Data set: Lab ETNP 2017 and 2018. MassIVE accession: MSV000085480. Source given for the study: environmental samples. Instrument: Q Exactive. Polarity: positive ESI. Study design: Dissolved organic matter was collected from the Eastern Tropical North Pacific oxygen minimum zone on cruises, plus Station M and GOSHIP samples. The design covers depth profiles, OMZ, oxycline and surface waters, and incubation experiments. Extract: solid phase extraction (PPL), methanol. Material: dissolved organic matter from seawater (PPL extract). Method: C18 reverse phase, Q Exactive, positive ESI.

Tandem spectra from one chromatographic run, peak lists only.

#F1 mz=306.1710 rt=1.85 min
306.1706 [100]; 288.1284 [3]; 247.0719 [3]; 288.1622 [2]; 289.1199 [2]; 246.1487 [1]; 138.9738 [1]; 218.1169 [1]; 136.0761 [1]; 262.1804 [1]; 162.0545 [1]; 270.1500 [1]; 288.0914 [1]; 262.1457 [1]; 116.0706 [1]; 122.0600 [1]; 109.0649 [1]; 111.0442 [1]; 110.0596 [1]; 159.1895 [1]

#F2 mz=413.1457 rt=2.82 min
377.1248 [100]; 395.1414 [93]; 272.2014 [88]; 331.1180 [82]; 349.1301 [73]; 303.1233 [72]; 243.1017 [66]; 317.1041 [63]; 271.0967 [61]; 396.1252 [59]; 378.1165 [58]; 335.1144 [57]; 285.1112 [54]; 201.0914 [54]; 217.0855 [53]; 215.1062 [53]; 289.1075 [52]; 359.1125 [51]; 208.1699 [50]; 257.1182 [48]; 299.0919 [46]; 257.0804 [45]; 363.1114 [45]; 213.0919 [44]; 313.1069 [44]; 261.1120 [43]; 199.1123 [43]; 231.1014 [43]; 205.0859 [43]; 173.0957 [42]; 229.0861 [42]; 350.1263 [41]; 229.1224 [40]; 189.0910 [39]; 303.0881 [38]; 287.1277 [38]

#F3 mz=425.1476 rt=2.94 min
425.1460 [100]; 407.1358 [65]; 361.1292 [55]; 389.1228 [49]; 347.1163 [44]; 329.1029 [37]; 393.1214 [37]; 283.0968 [36]; 375.1107 [33]; 343.1182 [32]; 227.1065 [32]; 379.1430 [31]; 255.1010 [31]; 273.1126 [31]; 241.0850 [28]; 301.1083 [27]; 257.1162 [25]; 269.1162 [24]; 365.1278 [24]; 229.0857 [24]; 390.1143 [23]; 287.0937 [23]; 408.1235 [23]; 185.0958 [23]; 315.1248 [23]; 173.0958 [22]; 201.0920 [22]; 259.0950 [22]; 213.0913 [21]; 199.1119 [21]; 211.1121 [20]; 371.1127 [20]; 187.0755 [20]; 241.1227 [20]; 271.1338 [20]; 231.1018 [19]

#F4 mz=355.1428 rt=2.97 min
337.1328 [100]; 291.1237 [86]; 323.1231 [74]; 273.1123 [73]; 355.1468 [73]; 231.1014 [71]; 319.1190 [70]; 292.1183 [65]; 189.0910 [64]; 245.1174 [62]; 203.1066 [59]; 217.0860 [58]; 338.1254 [58]; 277.1108 [52]; 161.0959 [50]; 309.1373 [48]; 320.1151 [46]; 143.0853 [45]; 187.1113 [44]; 213.0909 [44]; 173.0954 [42]; 157.1009 [42]; 175.0756 [40]; 259.0959 [40]; 265.0333 [39]; 201.0911 [39]; 199.1117 [38]; 245.0792 [37]; 217.1218 [37]; 301.1078 [37]; 249.1105 [36]; 219.1008 [36]; 109.0649 [35]; 122.0598 [35]; 203.0701 [34]; 291.0871 [34]

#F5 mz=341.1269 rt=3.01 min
277.1078 [100]; 217.0858 [78]; 323.1152 [77]; 231.1015 [72]; 189.0911 [69]; 305.1028 [67]; 295.1200 [67]; 259.0960 [66]; 249.1105 [59]; 341.1241 [59]; 203.1067 [58]; 263.0928 [57]; 235.0952 [55]; 324.1460 [51]; 175.0757 [50]; 161.0957 [48]; 173.0963 [46]; 309.1451 [45]; 175.1116 [44]; 323.1627 [44]; 245.0805 [43]; 187.1115 [42]; 233.1169 [41]; 163.0750 [41]; 177.0907 [40]; 159.1170 [40]; 145.1016 [39]; 109.0651 [38]; 157.1015 [38]; 259.1340 [37]; 324.1093 [36]; 245.1173 [35]; 309.1050 [35]; 219.1002 [35]; 147.0801 [34]; 207.1005 [34]

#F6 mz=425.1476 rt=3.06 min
425.1447 [100]; 407.1350 [53]; 361.1295 [42]; 389.1212 [38]; 227.1065 [34]; 393.1234 [31]; 315.1237 [30]; 301.1079 [29]; 255.1013 [28]; 347.1172 [28]; 343.1165 [26]; 269.1174 [25]; 241.0861 [24]; 243.1018 [24]; 283.0964 [24]; 379.1411 [24]; 329.1030 [23]; 297.1128 [22]; 287.1283 [22]; 257.1170 [22]; 241.1227 [21]; 375.1091 [21]; 201.0902 [20]; 157.1013 [20]; 213.0910 [19]; 215.1066 [18]; 211.1119 [18]; 239.1071 [18]; 271.1330 [18]; 333.1346 [17]; 109.0646 [17]; 273.1130 [17]; 311.0913 [17]; 175.0755 [17]; 343.1562 [16]; 365.1257 [16]

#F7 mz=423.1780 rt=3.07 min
423.1719 [100]; 405.1676 [65]; 405.1212 [53]; 391.1514 [39]; 359.1540 [35]; 387.1501 [34]; 359.1111 [28]; 341.1396 [27]; 313.1081 [26]; 331.1205 [26]; 299.1283 [25]; 197.0962 [23]; 239.1070 [23]; 243.1011 [23]; 327.1241 [23]; 241.1218 [23]; 225.0923 [22]; 271.0977 [22]; 253.1223 [22]; 387.1006 [22]; 227.1068 [22]; 377.1202 [21]; 299.0923 [21]; 159.0801 [21]; 313.1442 [21]; 317.1046 [21]; 281.1172 [21]; 377.1682 [20]; 345.1414 [20]; 255.1019 [20]; 373.1389 [20]; 211.1117 [19]; 285.1133 [18]; 229.1222 [17]; 199.1115 [17]; 406.1547 [17]

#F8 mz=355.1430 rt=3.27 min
291.1234 [100]; 231.1015 [99]; 273.1125 [89]; 337.1310 [88]; 319.1179 [87]; 355.1402 [81]; 259.0967 [80]; 217.0862 [77]; 203.1066 [77]; 245.1171 [73]; 277.1082 [70]; 189.0909 [65]; 173.0960 [60]; 249.1108 [59]; 213.0911 [56]; 309.1348 [55]; 217.1216 [54]; 187.1116 [54]; 159.0806 [53]; 161.0959 [51]; 338.1251 [50]; 175.0755 [49]; 145.1014 [48]; 191.1066 [48]; 159.1170 [48]; 177.0911 [48]; 323.1228 [46]; 175.1118 [46]; 227.1065 [46]; 185.0962 [44]; 163.0753 [43]; 215.1068 [42]; 133.1008 [40]; 157.1013 [40]; 301.1078 [40]; 187.0755 [39]

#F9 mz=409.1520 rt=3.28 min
409.1508 [100]; 391.1391 [50]; 345.1348 [35]; 373.1295 [29]; 327.1232 [28]; 285.1127 [28]; 331.1209 [28]; 377.1303 [27]; 299.1283 [24]; 313.1078 [23]; 363.1466 [23]; 243.1010 [22]; 239.1071 [20]; 199.1117 [20]; 257.1169 [20]; 271.1319 [20]; 215.1069 [19]; 303.1246 [19]; 213.0917 [19]; 267.1013 [18]; 183.1169 [17]; 271.0970 [17]; 229.1214 [17]; 391.1826 [17]; 359.1165 [17]; 317.1405 [17]; 197.0962 [16]; 187.1121 [16]; 201.0915 [16]; 159.0802 [16]; 253.1233 [16]; 229.0856 [15]; 211.1115 [15]; 349.1337 [15]; 189.0909 [15]; 225.0919 [15]

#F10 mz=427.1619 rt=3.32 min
427.1662 [100]; 409.1530 [89]; 345.1355 [82]; 331.1198 [81]; 243.1018 [80]; 391.1372 [77]; 285.1135 [74]; 215.1069 [73]; 313.1087 [71]; 363.1467 [71]; 303.1250 [69]; 349.1300 [66]; 257.1168 [61]; 392.1381 [60]; 289.1088 [58]; 173.0960 [56]; 377.1267 [55]; 317.1400 [55]; 271.0967 [52]; 229.0862 [51]; 229.1214 [51]; 335.1147 [49]; 225.0919 [49]; 271.1312 [47]; 317.1040 [47]; 205.0853 [45]; 185.0964 [45]; 203.1068 [45]; 199.1119 [45]; 213.0916 [45]; 227.1070 [44]; 175.0759 [44]; 275.0923 [44]; 257.0800 [43]; 359.1109 [43]; 410.1424 [43]

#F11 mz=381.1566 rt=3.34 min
381.1570 [100]; 363.1463 [66]; 317.1390 [54]; 345.1344 [48]; 285.1125 [38]; 299.1279 [37]; 349.1380 [33]; 303.1246 [32]; 257.1169 [32]; 271.1329 [31]; 229.1221 [31]; 243.1008 [29]; 215.1060 [27]; 171.1167 [26]; 185.0962 [26]; 239.1072 [25]; 363.1068 [25]; 201.0907 [25]; 173.0961 [23]; 289.1131 [23]; 275.1249 [23]; 227.1069 [22]; 335.1469 [22]; 213.0911 [21]; 275.0930 [21]; 321.1379 [21]; 187.1112 [21]; 157.1010 [21]; 211.1115 [21]; 289.1442 [21]; 271.0979 [21]; 229.0858 [20]; 199.1117 [20]; 317.1035 [20]; 189.0908 [20]; 203.1062 [20]

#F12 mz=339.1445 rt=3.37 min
275.1280 [100]; 321.1360 [89]; 307.1281 [82]; 215.1068 [78]; 303.1228 [75]; 173.0960 [61]; 233.1165 [59]; 257.1172 [58]; 187.1114 [57]; 293.1390 [56]; 229.1223 [54]; 201.0908 [54]; 261.1140 [51]; 243.1012 [50]; 247.1322 [48]; 159.0802 [46]; 191.1059 [44]; 189.0910 [43]; 303.1587 [42]; 203.1065 [41]; 159.1167 [40]; 187.0750 [39]; 157.1010 [39]; 279.1271 [37]; 229.0864 [37]; 219.0998 [37]; 322.1295 [35]; 119.0855 [35]; 145.1011 [35]; 205.1219 [34]; 161.0960 [34]; 205.0845 [34]; 175.1115 [34]; 293.1021 [34]; 275.0924 [33]; 177.0905 [32]
